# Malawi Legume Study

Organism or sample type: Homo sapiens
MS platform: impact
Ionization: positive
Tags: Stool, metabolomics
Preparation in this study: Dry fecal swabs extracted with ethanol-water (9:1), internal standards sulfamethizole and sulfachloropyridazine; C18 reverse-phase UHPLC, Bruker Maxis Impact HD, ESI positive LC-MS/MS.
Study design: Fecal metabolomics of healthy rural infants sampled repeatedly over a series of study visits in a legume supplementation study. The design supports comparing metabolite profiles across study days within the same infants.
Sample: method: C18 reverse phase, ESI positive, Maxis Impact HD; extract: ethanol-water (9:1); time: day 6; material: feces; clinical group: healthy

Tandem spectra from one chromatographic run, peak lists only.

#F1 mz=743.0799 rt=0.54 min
{"productMz": [644.012,645.023,122.060,622.032,621.878,362.852,533.932,644.981,332.143,259.861,156.067,372.952,621.076,284.153,416.984,605.162,463.928,605.942,337.111,551.090,428.841,507.498],
 "I": [100,13,10,8,6,5,5,5,5,5,5,4,4,4,4,4,4,4,4,4,4,4]}

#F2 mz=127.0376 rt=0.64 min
{"productMz": [127.038,84.958,99.853,116.993,109.030,110.973,83.046],
 "I": [100,11,5,5,4,3,3]}

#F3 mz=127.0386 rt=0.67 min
{"productMz": [127.039,84.958,85.047,110.032,120.981,83.080,86.096],
 "I": [100,21,4,3,3,3,3]}

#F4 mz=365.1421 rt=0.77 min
{"productMz": [258.026,321.061,216.127,345.125,294.963,300.115,319.984,136.085,213.122,261.148,363.128,363.229,149.061,229.041,176.969,204.079,358.011,219.139,241.075,309.180,318.163,281.140],
 "I": [100,94,85,85,82,79,76,73,73,73,70,70,67,67,64,64,64,61,61,61,58,52]}

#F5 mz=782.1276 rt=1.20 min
{"productMz": [144.080,161.106,622.025,144.058,623.050,382.005,167.043,407.984,459.545,143.070,145.082,594.997,696.470,348.973,394.373,589.875,333.177,393.863,337.109,614.420,411.106,423.004],
 "I": [100,78,33,18,15,14,13,12,12,12,10,10,10,9,9,9,9,9,9,9,8,8]}

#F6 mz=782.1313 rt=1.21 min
{"productMz": [144.081,161.107,622.038,271.231,145.084,422.107,707.112,315.276,540.005,460.117,508.366,541.017,349.875,389.904,459.482,162.112,382.010,691.925,512.128,465.887,528.966,194.848],
 "I": [100,49,18,17,13,9,9,7,7,6,6,6,6,5,5,5,5,5,5,5,5,4]}

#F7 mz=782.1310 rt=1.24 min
{"productMz": [144.080,161.107,622.034,162.109,146.087,404.498,163.029,623.035,328.956,445.500,517.939,756.848,534.171,656.035,399.932,413.971,400.126,701.455,314.068,456.515,478.572,495.997],
 "I": [100,43,15,14,8,6,5,5,5,5,5,5,5,5,4,4,4,4,4,4,4,4]}

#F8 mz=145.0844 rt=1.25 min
{"productMz": [145.082,122.018,84.959,143.060,99.044,117.069,119.046,102.972,123.020,133.017,121.967,97.988],
 "I": [100,94,53,44,39,36,33,31,26,25,19,18]}

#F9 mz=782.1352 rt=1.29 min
{"productMz": [161.106,144.079,622.033,440.965,515.997,669.409,761.263,669.917,159.067,463.848,690.976,629.923,756.983,204.083,248.737,335.962,644.031,656.790,164.119,577.439,627.066,645.160],
 "I": [100,95,22,7,7,7,7,6,6,6,6,6,6,5,5,5,5,5,5,5,5,5]}

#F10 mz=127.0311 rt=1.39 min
{"productMz": [84.960,97.025,81.032,84.043,117.957,102.961],
 "I": [100,22,20,19,17,14]}

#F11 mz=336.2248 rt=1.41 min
{"productMz": [336.227,206.114,147.042,91.062,185.139,219.177,145.940,331.884,204.103,282.029,151.066,229.090,300.050,327.018,197.000,320.157,207.018,323.071,265.023,281.928,303.102,172.957],
 "I": [100,27,10,9,8,8,8,7,7,7,6,6,6,6,6,5,5,5,5,5,5,4]}

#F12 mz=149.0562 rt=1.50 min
{"productMz": [149.059,105.034,109.021,140.948],
 "I": [100,23,11,9]}

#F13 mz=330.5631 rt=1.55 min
{"productMz": [149.059,282.031,190.048,264.020,162.055,300.037,220.033,159.119,183.042,269.006,329.046,314.869,173.947,237.009,283.028,313.261,302.107,224.024,284.917,239.239],
 "I": [100,33,30,17,16,15,13,11,10,9,8,8,7,7,7,7,6,6,6,6]}

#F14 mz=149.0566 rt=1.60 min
{"productMz": [105.032,132.001,139.024,91.055,80.947,143.979,99.004],
 "I": [100,88,60,56,50,38,36]}

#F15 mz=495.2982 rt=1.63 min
{"productMz": [495.299,493.281,235.083,229.199,478.275,239.103,436.442,300.981,382.017,492.168,155.085,398.240,139.989,449.820,99.990,361.921,140.065,107.052,239.033,280.919,415.906,187.056],
 "I": [100,18,14,14,12,11,11,10,9,9,9,8,8,8,8,8,7,7,6,6,6,6]}

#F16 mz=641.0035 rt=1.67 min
{"productMz": [641.006,337.106,167.935,327.996,602.005,603.042,583.981,300.912,504.118,637.951,470.893,552.282,456.949,84.955,299.106,254.925,295.946,427.279,489.182,564.953,380.968,548.925],
 "I": [100,77,44,41,38,38,37,36,36,36,35,35,33,32,32,28,28,28,28,28,27,27]}

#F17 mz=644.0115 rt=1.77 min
{"productMz": [644.011,641.006,623.052,357.860,581.908,230.024,323.236,392.994,295.923,602.023,295.075,265.947,624.010,298.101,388.845,542.001,491.129,444.694,555.050,581.977,582.642,437.100],
 "I": [100,13,6,5,5,5,5,5,4,4,4,4,3,3,3,3,3,3,3,3,3,3]}

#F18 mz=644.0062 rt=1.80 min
{"productMz": [644.008,640.996,582.485,324.943,641.036,594.194,229.043,641.490,217.074,515.981,239.028,333.147,521.223,305.049,319.943,355.961,581.572,296.011,638.396,248.031,378.037,582.020],
 "I": [100,11,6,5,5,4,4,4,4,4,3,3,3,3,3,3,3,3,3,3,3,3]}

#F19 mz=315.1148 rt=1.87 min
{"productMz": [149.060,150.060,181.058,151.067,105.033,287.033,106.039,111.994,247.241,203.147,292.887,281.903,131.001,245.988,109.062,184.075,229.965],
 "I": [100,14,13,11,8,8,8,7,7,7,7,6,5,5,5,5,5]}

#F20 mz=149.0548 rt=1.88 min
{"productMz": [79.019,132.005,105.023,102.057,130.072,116.144],
 "I": [100,76,74,65,50,47]}

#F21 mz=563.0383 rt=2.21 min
{"productMz": [293.012,344.997,439.191,377.114,311.024,295.009,156.012,554.288,205.007,278.019,311.133,167.040,373.112,467.177,337.219,472.103,98.990,155.043,295.158,346.994,271.030,293.050],
 "I": [100,15,12,10,10,9,9,9,9,9,8,8,8,8,7,7,7,7,7,6,6,6]}

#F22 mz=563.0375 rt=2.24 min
{"productMz": [293.014,296.008,256.085,486.021,311.049,417.423,313.039,295.008,484.309,232.931,435.992,337.411,441.486,526.935,541.220,207.144,292.957,311.030,439.177,469.963,357.219,380.973],
 "I": [100,14,11,10,10,10,10,9,9,9,9,8,8,8,8,8,7,7,7,7,7,7]}

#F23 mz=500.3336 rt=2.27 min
{"productMz": [277.191,206.116,278.195,500.332,432.026,177.026,497.320,487.085,193.068,374.159,204.091,473.027,207.120,205.131,205.975,222.978,223.072,206.005,362.242,197.009,212.051,329.966],
 "I": [100,95,26,24,12,10,10,9,8,8,7,7,7,7,7,7,7,7,7,6,6,6]}

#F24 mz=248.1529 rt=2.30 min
{"productMz": [225.092,229.202,147.042,248.156,226.094,129.140,163.035,155.120,206.118,112.108,210.070,227.098,240.142,218.137,183.113,239.103,159.003,119.047,148.988,211.115,135.120,244.039],
 "I": [100,76,66,62,34,25,23,16,14,13,12,12,12,11,10,10,10,9,9,8,8,8]}

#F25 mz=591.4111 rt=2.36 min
{"productMz": [158.123,116.108,238.082,338.683,466.076,453.229,497.607,545.705,211.109,235.096,398.309,159.115,294.079,367.929,535.312,560.843,376.093,391.891,448.529,318.936,415.017,423.126],
 "I": [100,45,28,28,28,23,23,23,21,21,21,20,18,18,18,18,17,17,17,16,16,16]}

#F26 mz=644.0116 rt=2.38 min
{"productMz": [644.012,641.008,602.025,495.294,640.927,615.916,496.305,108.057,219.046,473.010,624.968,554.161,367.130,445.239,578.088,456.466,482.659,556.680,155.150,252.123,566.627,135.037],
 "I": [100,17,16,11,9,8,8,7,7,7,7,7,7,7,7,6,6,6,6,6,6,6]}

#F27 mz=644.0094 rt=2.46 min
{"productMz": [644.013,602.027,641.014,364.115,294.918,162.126,542.248,562.121,184.005,319.145,321.963,603.033,136.921,280.096,373.408,537.961,314.877,410.133,593.574,594.620,288.986,434.200],
 "I": [100,16,7,6,6,5,5,5,5,5,5,5,5,4,4,4,4,4,4,4,4,4]}

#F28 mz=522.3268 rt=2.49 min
{"productMz": [312.188,215.136,409.257,407.705,183.148,251.078,338.109,431.121,203.083,357.083,228.072,409.487,243.082,480.122,179.012,378.146,442.260,311.125,497.989,506.184,149.085,308.195],
 "I": [100,95,53,52,49,42,39,34,32,32,32,32,30,30,29,28,28,27,27,27,26,26]}

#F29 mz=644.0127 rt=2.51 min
{"productMz": [644.008,602.008,493.296,446.826,642.216,463.157,452.658,580.127,215.141,169.117,239.173,268.023,357.988,149.063,277.086,626.489,637.572,340.938,462.131,512.472,120.078,281.086],
 "I": [100,14,12,12,12,10,10,10,9,8,8,8,8,8,8,8,8,8,8,8,8,8]}

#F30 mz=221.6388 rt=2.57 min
{"productMz": [107.049,206.117,147.045,146.160,207.123,108.050,105.033,192.971,79.054,188.153,109.055,188.968,216.975,198.005,121.064,149.051,100.076,139.112,188.033],
 "I": [100,34,6,5,5,5,4,4,3,3,3,3,3,3,3,3,2,2,2]}

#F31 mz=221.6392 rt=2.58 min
{"productMz": [107.049,206.119,108.053,121.064,207.124,100.077,95.048,140.044,210.052,149.053,105.037,122.064,106.890,129.139,106.060,139.105,215.024,107.022,206.087,108.036,109.054,112.107],
 "I": [100,48,14,6,6,5,4,3,3,3,3,3,3,3,2,2,2,2,2,2,2,2]}

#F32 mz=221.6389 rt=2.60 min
{"productMz": [107.049,206.119,207.122,108.052,100.076,90.981,121.067,122.049,149.059,129.139,206.086,185.069,216.968,105.032,205.135,139.098,118.066,79.055,171.151],
 "I": [100,43,7,6,5,4,4,4,3,3,3,3,3,2,2,2,2,2,2]}

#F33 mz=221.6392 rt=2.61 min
{"productMz": [107.048,206.114,108.053,112.113,149.060,121.064,215.023,147.040,93.073,146.991,164.107,149.012,202.065,213.122,138.031,109.059,136.929,178.071],
 "I": [100,36,15,14,12,9,7,7,7,6,6,5,5,5,5,4,4,4]}

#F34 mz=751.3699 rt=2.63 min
{"productMz": [366.139,138.055,168.066,545.290,204.088,126.053,186.076,171.112,367.139,139.059,589.320,237.973,199.117,430.232,127.060,365.096,622.041,546.300,329.191,426.237,427.212,543.502],
 "I": [100,65,36,34,34,28,21,20,17,13,13,12,11,11,10,10,10,9,9,8,8,8]}

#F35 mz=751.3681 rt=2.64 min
{"productMz": [366.140,138.055,545.288,186.076,367.149,204.087,126.054,168.063,205.094,546.294,294.179,199.103,751.366,204.056,670.337,234.108,527.271,479.478,217.086,181.097,312.198,387.944],
 "I": [100,83,56,38,38,37,36,35,29,26,21,18,16,16,13,12,12,12,10,10,9,9]}

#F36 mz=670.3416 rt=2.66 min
{"productMz": [204.087,138.053,126.054,199.109,144.067,186.075,490.053,623.021,545.300,199.177,589.791,178.065,228.138,419.863,191.073,205.086,366.135,622.039,181.091,546.310,598.471,127.032],
 "I": [100,52,23,17,13,12,10,10,10,10,10,9,9,9,9,9,9,8,8,8,8,7]}

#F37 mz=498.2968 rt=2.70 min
{"productMz": [498.297,128.106,206.117,205.133,425.242,277.193,332.241,129.113,495.274,107.048,220.136,235.141,496.302,307.214,207.148,351.249,205.095,245.952,207.094,319.106,333.239,417.101],
 "I": [100,48,37,10,6,6,5,5,5,4,3,3,3,3,2,2,2,2,2,2,2,2]}

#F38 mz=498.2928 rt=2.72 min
{"productMz": [498.296,128.106,206.117,332.236,236.127,137.058,351.247,350.247,207.120,496.295,277.193,495.281,128.086,390.401,220.968,220.130,256.098,98.102,461.156,285.112,424.993,138.063],
 "I": [100,87,84,32,29,17,15,14,13,9,8,8,8,8,7,7,7,7,7,6,6,6]}

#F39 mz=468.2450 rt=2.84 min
{"productMz": [468.247,177.056,292.199,147.046,234.116,322.210,204.102,145.028,451.220,119.049,181.986,251.137,446.147,128.106,382.923,363.279,446.836,107.047,293.204,308.940,85.027,241.000],
 "I": [100,49,49,41,31,25,21,16,15,13,12,12,11,10,10,10,10,9,9,9,9,9]}

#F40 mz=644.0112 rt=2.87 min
{"productMz": [644.008,330.204,366.140,556.363,260.933,515.060,389.046,545.631,640.993,165.016,220.998,417.025,534.603,437.158,103.041,345.031,178.058,191.954,548.408,568.141,154.934,633.128],
 "I": [100,13,12,10,9,9,7,7,7,6,6,6,6,6,6,6,6,6,6,6,6,5]}

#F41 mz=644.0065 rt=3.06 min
{"productMz": [644.005,409.012,109.102,543.160,234.106,536.607,561.261,166.050,416.214,132.929,501.162,536.215,156.041,163.068,207.045,253.109,392.071,559.284,340.960,547.631,592.913,640.991],
 "I": [100,11,10,10,10,10,10,10,9,9,9,9,9,9,9,9,8,8,8,8,8,8]}

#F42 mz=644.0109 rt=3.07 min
{"productMz": [644.009,517.130,497.003,415.133,244.976,579.638,118.086,311.942,322.836,512.059,562.023,641.501,334.172,365.139,187.103,282.096,417.225,603.002,353.103,260.864,271.918,386.065],
 "I": [100,14,13,11,10,10,9,9,9,9,9,9,8,8,8,8,8,8,8,7,7,7]}

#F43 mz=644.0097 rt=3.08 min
{"productMz": [644.007,641.015,190.139,288.923,573.665,466.030,641.269,325.104,455.066,477.508,337.118,440.072,442.290,482.068,484.455,601.938,441.896,333.828,556.653,640.602,215.145,347.016],
 "I": [100,11,8,7,6,6,6,5,5,5,5,5,5,5,5,5,5,5,5,4,4,4]}

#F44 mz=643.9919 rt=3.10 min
{"productMz": [641.019,602.024,359.052,617.777,433.124,497.162,362.983,207.093,419.991,443.102,641.257,297.085,358.157,339.196,131.989,312.193,582.842,243.931,315.031,411.226,202.082,219.128],
 "I": [100,92,80,69,65,65,61,59,59,59,59,57,57,55,51,51,51,49,49,49,47,47]}

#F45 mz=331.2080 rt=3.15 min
{"productMz": [331.209,149.058,329.196,227.088,168.197,223.922,314.198,228.123,260.099,226.075,311.087,171.040,212.073,119.098,296.057,150.060,240.161,297.181,109.027,134.921,270.194,186.993],
 "I": [100,21,12,6,5,4,4,4,3,3,3,3,3,3,3,2,2,2,2,2,2,2]}

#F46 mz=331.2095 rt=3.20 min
{"productMz": [331.209,149.059,329.193,255.109,279.039,156.078,213.102,150.067,187.101,234.050,311.292,99.988,122.096,245.001,208.075,209.102,268.957,136.905,241.089,264.215,262.181,162.089],
 "I": [100,29,14,6,6,5,5,5,5,5,5,5,5,4,4,4,4,4,4,4,3,3]}

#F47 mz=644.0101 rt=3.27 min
{"productMz": [644.010,602.021,215.141,640.998,316.095,353.059,427.042,188.005,352.112,603.021,500.960,202.051,359.108,306.335,404.086,642.154,161.060,247.170,416.296,146.059,297.120,480.036],
 "I": [100,16,12,10,10,9,9,9,9,9,8,8,8,8,8,8,8,8,7,7,7,7]}

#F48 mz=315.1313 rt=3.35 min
{"productMz": [149.059,315.131,297.124,255.110,287.140,269.135,299.141,105.032,226.171,227.118,257.138,297.090,150.063,274.080,245.132,298.225,223.143,181.073,215.125,225.104,236.054,173.026],
 "I": [100,20,18,15,10,10,9,8,8,8,7,7,7,6,6,5,5,5,5,5,5,5]}

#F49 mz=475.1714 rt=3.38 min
{"productMz": [299.141,475.177,225.109,211.124,300.143,182.085,239.117,426.261,271.109,284.115,301.148,271.139,120.085,431.032,197.116,145.033,254.119,284.038,337.208,382.146,410.876,141.062],
 "I": [100,47,16,15,15,13,12,10,9,9,8,8,7,7,6,6,6,6,6,6,6,6]}

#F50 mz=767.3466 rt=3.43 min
{"productMz": [519.193,767.342,520.208,385.183,343.166,494.222,691.172,510.167,667.744,433.076,462.166,577.058,522.009,178.064,435.094,455.945,649.704,324.121,728.220,255.926,469.057,495.209],
 "I": [100,69,31,24,20,12,11,10,10,9,9,9,8,8,8,8,8,8,8,8,8,8]}

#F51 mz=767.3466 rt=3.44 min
{"productMz": [519.195,767.346,520.197,636.301,643.283,430.996,343.162,549.160,622.057,413.501,449.539,714.787,147.035,287.169,225.143,441.146,706.266,425.123,431.173,530.124,744.339,164.073],
 "I": [100,53,17,10,9,9,8,8,8,8,7,7,7,7,6,6,6,6,6,6,6,5]}

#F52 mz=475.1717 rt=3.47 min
{"productMz": [299.138,475.168,197.106,310.015,300.137,337.950,238.103,337.120,87.097,132.062,371.070,429.935,430.061,363.745,183.088,374.162,255.166,281.156,307.093,404.154,339.966,433.997],
 "I": [100,23,11,10,8,7,7,7,6,6,6,6,6,6,6,6,6,5,5,5,5,5]}

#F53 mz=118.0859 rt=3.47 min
{"productMz": [118.086,96.997,74.932],
 "I": [100,4,3]}

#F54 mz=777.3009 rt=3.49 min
{"productMz": [463.182,464.188,465.189,231.023,635.150,463.089,652.142,600.246,448.142,554.127,737.791,768.311,255.091,333.058,357.180,508.161,682.151,177.065,607.202,714.212,336.054,643.998],
 "I": [100,38,11,7,7,7,7,6,6,6,6,6,6,6,6,6,6,5,5,5,5,5]}

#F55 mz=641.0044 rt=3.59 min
{"productMz": [244.938,382.331,312.962,422.843,297.114,227.141,579.009,618.529,640.999,356.041,462.927,632.355,386.078,167.072,275.101,497.826,294.054,341.173,477.177,491.205,528.148,637.303],
 "I": [100,88,76,69,65,61,57,55,55,51,51,51,49,47,47,47,45,45,45,45,45,45]}

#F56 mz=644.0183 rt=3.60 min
{"productMz": [644.013,642.314,526.259,607.711,507.072,622.014,467.173,249.024,487.269,336.123,175.037,144.968,313.276,487.575,499.181,573.351,286.857,641.506,253.177,409.058,167.019,382.188],
 "I": [100,21,16,15,14,14,12,12,12,11,11,11,10,10,10,10,10,10,10,10,9,9]}

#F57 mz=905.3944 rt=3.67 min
{"productMz": [905.401,591.625,436.150,475.228,489.211,794.642,824.974,606.248,815.480,593.317,633.012,739.341,872.391,901.894,288.734,648.242,717.958,253.958,573.118,802.584,843.122,366.121],
 "I": [100,12,11,11,11,11,10,10,10,9,8,8,8,8,8,8,8,8,8,8,8,8]}

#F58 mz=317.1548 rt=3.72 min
{"productMz": [299.138,149.060,271.141,210.089,227.120,150.063,211.092,301.146,196.078,198.092,225.097,212.087,105.030,197.108,213.088,257.969,199.103,200.098,229.974,300.118,154.020,237.106],
 "I": [100,48,24,22,15,14,12,10,10,10,9,8,8,8,7,7,6,6,6,6,6,6]}

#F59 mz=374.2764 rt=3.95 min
{"productMz": [355.263,356.264,374.282,213.166,261.184,245.155,119.084,157.098,147.118,159.120,199.146,117.068,215.185,161.129,93.069,173.135,145.103,135.116,184.125,185.133,212.145,319.248],
 "I": [100,41,14,10,10,9,8,7,6,6,6,6,5,5,5,4,4,4,4,4,4,4]}

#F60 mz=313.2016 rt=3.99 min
{"productMz": [149.060,287.141,87.035,293.044,289.062,268.080,289.121,292.134,174.131,205.015,293.139,173.089,279.005,300.040,135.120,272.151,277.185,267.149,182.158,225.129,256.960,304.121],
 "I": [100,9,8,8,7,7,6,6,6,6,6,5,5,5,5,5,5,5,4,4,4,4]}

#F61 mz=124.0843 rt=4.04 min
{"productMz": [124.088,84.043,80.050],
 "I": [100,6,5]}

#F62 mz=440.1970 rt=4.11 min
{"productMz": [177.054,413.195,265.156,117.030,221.060,351.083,103.050,151.078,120.976,145.027,236.155,189.040,400.475,360.105,375.174,213.164,221.088,116.004,121.096,308.054,314.722,364.444],
 "I": [100,16,15,14,12,10,10,10,9,9,9,9,9,9,9,8,8,8,8,8,8,7]}

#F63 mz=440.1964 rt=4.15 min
{"productMz": [177.053,308.071,145.027,351.083,178.055,251.191,384.263,266.169,86.087,352.088,110.977,131.058,262.070,306.053,359.059,130.083,193.049,265.151,308.152,325.114,383.290,247.097],
 "I": [100,21,20,14,12,12,10,8,8,8,7,7,7,6,6,6,6,6,6,6,6,6]}
